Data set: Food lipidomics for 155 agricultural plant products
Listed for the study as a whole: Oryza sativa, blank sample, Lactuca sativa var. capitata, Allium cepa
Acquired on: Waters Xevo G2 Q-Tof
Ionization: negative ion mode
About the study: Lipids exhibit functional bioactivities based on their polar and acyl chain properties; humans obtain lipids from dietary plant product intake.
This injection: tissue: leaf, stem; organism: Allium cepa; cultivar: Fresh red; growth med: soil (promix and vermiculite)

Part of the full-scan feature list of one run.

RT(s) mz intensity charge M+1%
22 769.409 2.0e3 - -
23 178.842 1.1e3 - -
23 279.005 8.9e2 - -
23 219.845 1.1e3 - -
24 385.064 9.8e2 - -
24 206.972 1.7e3 - -
24 178.977 1.0e3 - -
24 336.861 1.2e3 - -
25 102.948 1.8e3 - -
25 190.929 1.8e3 - -
25 146.939 1.7e3 - -
26 127.022 3.7e3 1 9
26 109.041 8.8e2 - -
26 161.010 6.3e3 - -
26 429.091 5.5e3 - -
26 317.006 2.3e3 1 15
26 431.089 1.3e3 - -
26 360.978 9.5e2 - -
27 210.950 1.1e3 - -
27 251.078 9.9e2 - -
29 362.979 1.6e3 1 25
29 219.847 1.3e3 - -
29 430.092 1.2e3 - -
31 360.981 1.7e3 - -
33 221.842 1.3e3 - -
35 176.843 9.1e2 - -
42 180.839 9.9e2 - -
49 221.843 8.7e2 - -
50 219.846 1.7e3 - -
52 210.949 8.7e2 - -
53 221.843 9.8e2 - -
53 753.408 1.1e3 - -
55 265.146 8.7e2 - -
57 783.420 1.1e3 - -
62 176.844 1.2e3 - -
63 180.839 1.0e3 - -
64 753.408 2.5e3 - -
68 176.841 1.3e3 - -
69 219.846 1.3e3 - -
75 721.367 1.0e3 1 54
76 178.842 2.2e3 - -
82 109.039 1.3e3 - -
87 219.846 1.3e3 - -
87 180.840 9.2e2 - -
87 109.038 1.1e3 - -
87 221.844 1.0e3 - -
88 481.256 1.3e3 1 31
90 559.313 2.6e3 1 30
91 325.185 1.3e3 - -
96 221.843 1.0e3 - -
96 564.332 9.7e2 - -
96 476.277 2.0e3 - -
97 180.841 9.6e2 - -
100 221.841 1.4e3 - -
103 176.843 1.6e3 - -
105 100.932 1.2e3 - -
105 180.840 1.0e3 - -
105 339.199 1.0e3 1 26
107 485.283 1.4e4 1 35
115 452.279 1.2e3 1 34
119 650.398 1.0e3 1 33
120 221.842 1.5e3 - -
123 221.844 1.2e3 - -
123 178.840 2.1e3 - -
124 180.838 9.5e2 - -
124 781.442 8.9e2 - -
124 176.844 1.4e3 - -
125 178.843 2.1e3 - -
126 219.846 1.4e3 - -
129 610.373 1.2e4 1 35
129 493.295 3.6e3 1 31
131 550.350 1.5e3 1 28
134 219.847 1.4e3 - -
135 180.840 1.1e3 - -
137 221.843 1.5e3 - -
137 219.846 1.6e3 - -
139 770.456 3.4e3 - -
139 753.443 3.7e3 1 36
139 743.421 9.5e2 1 64
140 771.462 1.3e3 - -
141 158.977 1.6e3 - -
141 100.934 1.4e3 - -
141 746.438 9.5e2 - -
142 277.218 2.4e3 1 16
142 765.440 1.4e3 1 50
142 765.445 1.2e3 1 54
143 658.411 2.1e3 - -
143 178.843 2.0e3 - -
144 645.416 3.1e3 - -
144 646.415 2.1e3 - -
144 635.391 8.8e2 - -
145 219.846 1.6e3 - -
146 176.844 1.4e3 - -
146 646.426 1.1e3 - -
148 636.421 2.1e3 1 45
150 746.461 6.7e3 1 41
151 219.846 9.2e2 - -
151 221.844 1.7e3 - -
152 652.421 1.2e3 - -
154 634.409 5.1e3 - -
155 635.410 2.3e3 - -
156 851.513 1.5e3 - -
157 849.501 1.2e3 1 47
157 784.478 5.4e3 - -
157 852.516 9.8e2 1 29
158 785.483 2.3e3 1 32
158 109.041 8.8e2 - -
159 197.808 9.9e2 - -
160 279.233 1.5e3 - -
160 180.841 1.0e3 - -
160 100.934 1.4e3 - -
160 219.846 1.4e3 - -
161 997.562 1.5e3 - -
162 178.843 1.9e3 - -
163 849.499 2.2e3 1 47
163 997.575 1.5e3 - -
163 951.575 1.0e3 1 32
165 848.524 9.0e2 - -
167 760.477 1.2e4 1 35
167 757.466 1.3e3 1 42
170 197.808 8.8e2 - -
171 221.845 1.1e3 - -
172 255.232 2.6e3 - -
173 219.845 1.3e3 - -
173 158.975 1.2e3 - -
173 355.161 1.0e3 - -
173 100.933 1.9e3 - -
173 158.975 1.0e3 - -
174 180.839 1.2e3 - -
174 178.843 1.9e3 - -
176 774.493 1.3e3 1 52
176 851.510 1.2e3 - -
176 197.807 1.5e3 - -
176 833.504 1.9e3 1 52
176 789.521 1.8e3 - -
177 852.515 1.8e3 1 59
177 835.522 6.3e3 1 58
177 825.492 2.6e3 1 54
177 850.507 9.9e2 - -
178 790.524 1.3e3 - -
178 787.502 2.0e3 1 60
179 219.846 1.1e3 - -
179 824.474 9.9e2 - -
179 158.977 1.1e3 - -
179 823.479 1.1e3 1 56
180 195.811 9.5e2 - -
182 109.040 1.1e3 - -
184 503.339 3.2e3 1 31
186 219.846 1.1e3 - -
187 180.841 9.8e2 - -
187 835.527 2.7e3 1 43
187 835.519 2.6e3 1 45
188 593.410 3.5e3 - -
189 609.395 4.2e3 - -
189 611.394 1.6e3 1 39
189 176.846 1.2e3 - -
189 619.422 2.0e4 1 39
192 837.484 1.4e5 1 50
192 935.450 2.6e3 1 58
192 938.424 1.1e3 - -
194 195.811 9.6e2 - -
195 763.458 2.9e3 1 50
195 197.809 1.3e3 - -
196 607.423 3.6e3 - -
197 813.485 4.7e3 - -
197 195.813 8.8e2 - -
197 665.419 1.8e3 1 43
197 176.843 1.3e3 - -
198 736.494 3.0e3 1 43
198 619.421 1.5e3 - -
198 759.480 8.7e2 - -
198 814.489 2.5e3 1 40
199 829.492 8.9e2 - -
199 765.473 4.9e3 1 45
199 178.843 1.7e3 - -
199 633.440 1.3e3 - -
200 739.458 2.2e3 1 47
200 283.265 2.2e3 1 22
200 531.369 1.2e3 - -
200 816.543 1.1e3 - -
201 824.545 1.1e3 1 82
201 801.491 1.7e3 1 51
202 839.500 4.6e4 1 46
202 967.567 2.4e3 1 54
204 621.437 2.4e4 1 38
204 855.501 3.4e3 1 38
204 611.410 3.3e3 - -
204 613.412 1.6e3 - -
206 813.483 8.2e3 1 44
206 955.562 1.4e3 - -
207 827.501 1.4e3 - -
207 738.509 9.3e3 - -
207 865.516 4.8e3 1 58
207 829.489 1.8e3 - -
208 705.451 3.1e3 1 50
208 767.483 1.2e3 1 60
209 815.499 1.4e5 1 50
209 915.436 9.3e2 - -
211 981.580 2.7e5 1 58
211 935.572 2.4e4 1 55
211 1557.973 1.2e4 1 111
211 995.596 8.4e3 - -
211 998.578 2.4e3 - -
211 1095.562 1.6e3 - -
211 997.609 1.2e3 - -
213 741.472 1.3e5 1 48
213 1485.956 2.0e4 1 37
213 841.514 1.4e4 - -
213 831.504 1.2e4 1 41
213 839.437 3.9e3 - -
215 355.322 1.2e4 - -
215 857.512 2.5e3 - -
215 791.498 1.8e3 - -
217 1487.977 2.2e4 1 86
217 823.533 4.7e3 - -
218 743.487 1.3e5 1 49
218 843.415 4.3e3 1 44
220 817.516 2.4e4 1 53
220 707.466 1.6e4 - -
220 769.500 4.6e3 1 36
220 1562.006 2.0e3 - -
221 983.597 1.5e4 - -
223 681.452 1.0e4 1 39
225 836.522 6.6e3 - -
225 277.217 5.0e3 - -
225 859.544 2.3e3 - -
225 843.534 1.3e3 - -
227 819.526 8.1e5 1 48
227 824.545 1.4e4 1 46
227 773.522 1.3e4 1 57
227 1521.036 9.6e3 - -
227 1599.067 2.8e3 - -
227 810.503 1.6e3 - -
227 845.547 9.5e2 - -
229 745.502 4.4e4 1 38
229 683.467 1.5e4 1 38
229 736.490 1.1e4 - -
229 795.520 4.0e3 - -
231 959.594 1.4e5 1 55
231 719.486 1.9e4 1 41
231 709.481 1.8e4 1 49
231 914.592 6.2e3 - -
231 973.606 3.8e3 - -
231 1456.999 1.8e3 - -
231 963.602 1.3e3 - -
231 997.629 1.2e3 - -
231 982.495 9.2e2 - -
233 584.503 2.8e3 - -
233 771.522 1.1e3 - -
233 999.616 9.6e2 - -
235 985.613 1.5e4 1 58
237 800.544 3.4e4 1 52
237 384.357 5.1e3 - -
237 1499.057 1.5e3 - -
237 1582.094 1.1e3 - -
237 759.519 9.1e2 - -
237 840.579 9.1e2 - -
239 826.561 6.5e4 1 47
239 821.542 5.5e4 - -
239 712.494 2.8e4 1 43
239 823.547 7.3e3 - -
239 722.502 4.5e3 1 55
239 766.539 2.2e3 - -
239 811.509 1.5e3 - -
239 1464.038 1.3e3 - -
239 788.543 1.2e3 - -
239 1494.054 9.8e2 - -
241 738.509 4.9e4 1 41
241 747.517 2.9e4 1 41
241 686.485 1.4e4 1 22
241 700.494 1.8e3 - -
241 1525.067 1.1e3 - -
243 961.610 1.2e4 1 57
245 842.538 1.9e3 - -
245 849.566 1.3e3 - -
245 659.462 9.8e2 - -
245 699.493 8.9e2 - -
247 711.492 2.7e3 - -
247 852.574 1.6e3 - -
247 764.524 1.2e3 - -
249 802.560 8.0e4 1 52
249 797.541 4.0e4 1 42
249 1560.123 2.9e3 1 79
249 742.537 2.9e3 1 34
249 1556.110 1.6e3 - -
249 751.539 1.3e3 - -
250 1472.065 4.3e3 1 83
250 1467.055 3.9e3 - -
250 1469.063 1.3e3 1 33
250 815.528 1.1e3 - -
250 397.372 1.1e3 - -
251 714.508 1.2e5 1 44
251 823.557 2.2e4 1 51
251 987.624 9.6e3 1 55
251 1430.026 6.1e3 1 82
251 1493.065 5.2e3 - -
251 747.517 4.9e3 - -
251 613.541 2.2e3 - -
251 658.545 1.2e3 - -
251 1496.077 8.9e2 - -
253 840.545 1.5e3 - -
253 813.533 1.2e3 - -
255 828.578 1.7e4 1 48
255 687.502 2.6e3 1 37
255 1498.080 8.7e2 - -
257 740.525 7.7e3 1 47
257 967.512 1.5e3 - -
258 749.535 7.7e3 1 43
258 963.631 3.1e3 - -
259 746.571 5.3e3 - -
259 176.844 1.7e3 - -
260 811.562 1.0e3 - -
261 766.540 7.1e3 1 47
261 855.594 1.9e3 - -
261 792.540 9.6e2 - -
262 800.561 6.2e3 - -
262 816.566 3.4e3 - -
262 713.510 2.7e3 - -
262 789.530 2.2e3 1 52
262 728.523 1.9e3 - -
264 411.385 1.1e4 1 14
266 1318.902 3.2e3 - -
268 951.515 3.6e5 1 74
268 965.531 9.7e3 1 71
268 968.510 4.1e3 1 68
268 716.522 2.2e3 1 37
269 941.488 2.0e3 1 68
269 1423.911 1.9e3 - -
269 748.584 1.1e3 1 37
269 1006.537 9.4e2 - -
269 1096.385 9.1e2 - -
270 1066.494 5.1e3 1 63
270 517.390 3.3e3 1 52
270 1425.904 2.1e3 - -
270 1001.541 1.3e3 1 68
270 180.838 1.1e3 - -
271 804.579 5.9e3 1 58
271 989.542 2.8e3 1 97
271 197.806 1.4e3 - -
273 815.550 1.8e3 - -
273 842.577 1.7e3 - -
273 825.577 1.0e4 1 64
273 585.494 4.2e3 - -
273 109.041 9.0e2 - -
276 742.542 1.3e4 1 44
276 601.486 5.1e3 1 36
277 830.595 1.2e4 1 54
277 732.595 1.2e3 1 42
279 602.504 8.8e2 - -
279 367.359 4.1e3 - -
279 801.572 1.4e3 - -
280 856.609 2.7e3 - -
280 769.561 1.5e3 1 73
280 762.605 1.0e3 1 53
281 581.531 3.5e3 - -
281 158.976 9.7e2 - -
282 989.547 1.2e3 - -
282 991.525 1.2e3 - -
283 951.516 2.9e4 1 75
283 1065.489 1.3e3 1 96
283 990.534 1.2e3 - -
283 943.490 9.7e2 - -
283 969.514 9.5e2 1 68
283 872.568 9.2e2 - -
284 774.603 1.1e4 1 56
284 493.466 2.5e3 1 35
284 885.556 2.2e3 - -
287 886.558 1.3e3 1 39
287 975.622 1.1e3 - -
287 741.548 9.8e2 1 64
287 860.649 6.5e3 1 48
287 850.619 4.7e3 - -
287 768.554 2.5e3 1 48
287 852.619 2.4e3 - -
287 912.614 1.1e3 1 78
287 671.457 9.2e2 - -
288 814.644 3.2e3 - -
288 856.612 2.5e3 - -
288 877.640 2.2e3 1 60
288 974.622 1.5e3 - -
289 827.586 3.1e3 - -
289 851.622 2.6e3 - -
289 853.631 1.1e3 - -
289 803.572 1.3e3 - -
289 862.659 8.7e2 - -
290 828.576 8.9e2 - -
290 857.612 1.6e3 - -
290 997.508 1.0e3 - -
291 471.383 9.0e2 - -
291 804.571 9.5e2 - -
292 493.464 1.8e3 - -
292 180.841 1.3e3 - -
293 776.619 1.5e4 1 52
293 546.456 1.3e3 - -
293 876.547 9.8e2 - -
293 874.591 1.2e3 - -
294 758.607 1.4e3 - -
294 935.522 5.0e3 1 66
294 997.524 1.2e3 - -
295 1212.786 1.1e3 1 96
